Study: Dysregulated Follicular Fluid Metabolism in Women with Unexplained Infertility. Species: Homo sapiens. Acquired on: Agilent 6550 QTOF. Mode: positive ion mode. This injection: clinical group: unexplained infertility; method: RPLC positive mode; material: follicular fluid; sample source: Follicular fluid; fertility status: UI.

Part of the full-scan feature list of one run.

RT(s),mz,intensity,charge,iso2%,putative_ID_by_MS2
716,930.835,3.9e4,1,-,
720,813.676,1.5e6,1,-,SM 42:2;O2; C47H93N2O6P [M+H]+
720,787.660,7.4e5,1,14,
720,878.689,5.7e4,1,27,PC O-44:5; C52H96NO7P [M+H]+
720,852.673,2.6e4,1,-,
726,801.676,3.0e5,1,11,
726,835.655,4.1e4,1,-,C47H93N2NaO6P+
731,815.691,8.5e5,1,11,SM 42:1;O2; C47H95N2O6P [M+H]+
767,837.671,4.8e4,1,-,
767,315.227,4.0e4,1,-,
793,368.082,6.7e4,1,-,C16H16F2N3O3S+
799,384.077,8.0e4,-,-,
806,200.034,3.2e4,-,-,
814,366.066,3.6e4,1,-,
922,808.573,7.0e4,-,-,
922,807.563,6.1e4,-,-,
933,782.561,2.8e5,1,-,
933,784.575,1.7e5,-,-,
933,806.560,1.3e5,-,-,
933,809.577,2.8e4,-,-,
941,780.541,2.6e4,-,-,
949,760.575,2.3e5,-,-,PC 34:1; C42H82NO8P [M+H]+
970,610.616,3.2e4,1,-,
981,582.585,3.6e4,1,-,
995,537.528,9.5e4,1,7,
995,565.559,6.3e4,1,-,
998,460.263,3.1e4,1,-,
1002,609.273,1.1e5,1,6,C33H41N2O9+
1002,338.336,8.4e4,1,3,
1005,758.562,6.5e5,1,-,PC 34:2; C42H80NO8P [M+H]+
1005,782.561,3.5e5,1,-,
1005,786.592,3.4e5,1,18,
1005,760.575,2.8e5,1,9,
1005,784.575,2.2e5,1,-,
1005,703.566,1.9e5,1,10,
1005,810.591,1.7e5,1,-,
1005,806.560,1.6e5,1,-,
1005,787.657,8.3e4,-,-,
1005,808.573,7.6e4,-,-,
1005,811.658,6.2e4,1,-,
